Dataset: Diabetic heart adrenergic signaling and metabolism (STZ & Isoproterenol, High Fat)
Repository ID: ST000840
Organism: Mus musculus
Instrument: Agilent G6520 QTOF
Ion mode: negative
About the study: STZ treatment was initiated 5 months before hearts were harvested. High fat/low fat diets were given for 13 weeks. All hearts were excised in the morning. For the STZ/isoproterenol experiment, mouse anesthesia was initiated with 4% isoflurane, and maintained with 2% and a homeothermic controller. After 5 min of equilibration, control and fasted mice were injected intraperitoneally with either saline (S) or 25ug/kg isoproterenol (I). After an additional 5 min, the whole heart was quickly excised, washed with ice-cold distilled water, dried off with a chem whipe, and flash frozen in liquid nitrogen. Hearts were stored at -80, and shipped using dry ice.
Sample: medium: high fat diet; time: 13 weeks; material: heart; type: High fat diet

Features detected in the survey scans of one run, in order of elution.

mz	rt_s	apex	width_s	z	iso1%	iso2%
247.033	202	9.1e2	18	-	-	-
847.595	203	1.5e3	106	-	-	-
434.219	203	1.1e3	10	-	-	-
151.052	203	9.7e2	43	-	-	-
886.486	203	8.7e2	20	-	-	-
621.576	203	8.2e2	29	-	-	-
653.468	204	1.0e3	27	1	61	-
849.564	204	1.0e3	24	-	-	-
307.147	204	8.4e2	13	-	-	-
260.059	205	1.4e3	40	-	-	-
265.129	205	1.2e3	9	-	-	-
525.256	205	9.9e2	7	-	-	-
925.469	205	8.9e2	36	1	76	-
445.349	206	3.9e3	28	-	-	-
399.236	206	2.0e3	12	1	34	-
275.154	206	1.6e3	12	-	-	-
410.218	206	1.0e3	12	-	-	-
280.036	206	9.1e2	10	-	-	-
243.056	207	2.8e3	7	1	20	-
271.086	207	1.3e3	53	-	-	-
323.154	207	1.1e3	8	-	-	-
828.516	208	2.4e3	29	1	64	-
922.459	208	2.3e3	37	1	48	71
770.459	208	1.6e3	31	-	-	-
875.530	208	1.6e3	26	-	-	-
285.085	209	2.1e3	59	-	-	-
465.127	209	9.5e2	29	-	-	-
227.187	209	9.1e2	48	-	-	-
446.344	210	1.6e3	18	-	-	-
271.090	210	1.1e3	24	-	-	-
279.114	210	1.0e3	13	-	-	-
769.463	211	2.0e3	26	-	-	-
858.498	211	9.9e2	27	-	-	-
946.499	211	8.1e2	30	1	65	-
861.516	212	2.7e3	25	-	-	-
900.540	212	2.1e3	20	1	62	33
683.567	212	8.3e2	7	-	-	-
275.091	212	8.3e2	8	-	-	-
874.526	213	2.3e3	26	-	-	-
744.487	213	1.4e3	21	-	-	-
315.120	213	1.1e3	11	-	-	-
92.922	213	8.2e2	39	-	-	-
209.069	214	9.1e2	12	-	-	-
815.508	215	3.8e3	43	-	-	-
924.461	215	2.1e3	21	-	-	-
824.523	215	1.5e3	26	-	-	-
120.030	215	1.0e3	38	-	-	-
157.027	216	4.0e3	28	-	-	-
383.278	216	1.3e3	11	-	-	-
353.250	216	1.0e3	12	-	-	-
643.526	216	8.8e2	19	-	-	-
351.235	216	8.4e2	6	-	-	-
114.024	217	1.7e3	27	-	-	-
788.504	217	1.5e3	71	-	-	-
813.504	217	1.1e3	11	-	-	-
222.086	220	4.3e3	63	-	-	-
258.062	220	3.1e3	54	-	-	-
839.508	220	1.5e3	22	-	-	-
600.211	220	1.1e3	49	-	-	-
151.054	220	8.7e2	13	-	-	-
385.293	221	1.3e3	12	-	-	-
359.102	221	1.0e3	24	-	-	-
848.552	222	1.5e3	21	-	-	-
278.041	222	1.3e3	40	-	-	-
393.236	222	9.6e2	12	-	-	-
789.505	222	9.1e2	16	-	-	-
409.217	223	2.4e3	15	1	36	76
349.201	223	1.9e3	13	-	-	-
229.184	223	1.9e3	16	-	-	-
135.109	223	1.6e3	15	-	-	-
141.008	223	1.3e3	76	-	-	-
733.371	223	1.1e3	15	1	62	-
852.511	223	1.0e3	12	-	-	-
249.170	223	9.5e2	5	-	-	-
283.015	223	9.4e2	30	-	-	-
1159.937	223	9.0e2	7	-	-	-
497.378	223	8.4e2	7	-	-	-
191.170	224	2.3e3	13	-	-	-
175.139	224	1.6e3	13	-	-	-
1161.790	224	1.6e3	15	-	-	-
900.525	224	1.5e3	18	-	-	-
219.126	224	1.2e3	17	-	-	-
153.083	224	1.1e3	12	-	-	-
800.507	224	1.0e3	43	-	-	-
215.155	224	9.3e2	11	-	-	-
1156.755	225	3.7e3	14	1	85	-
511.306	225	3.0e3	15	-	-	-
369.228	225	1.8e3	6	1	39	-
121.094	225	1.2e3	9	-	-	-
681.462	225	1.1e3	11	-	-	-
735.382	225	9.4e2	14	-	-	-
1029.767	225	9.2e2	12	1	66	83
826.496	225	9.1e2	8	-	-	-
762.545	226	2.0e3	16	-	-	-
257.216	226	1.0e3	12	-	-	-
745.466	226	9.5e2	16	-	-	-
351.220	226	9.2e2	10	-	-	-
1159.774	227	2.4e3	16	1	113	-
1135.773	227	2.4e3	18	-	-	-
243.057	227	2.1e3	14	-	-	-
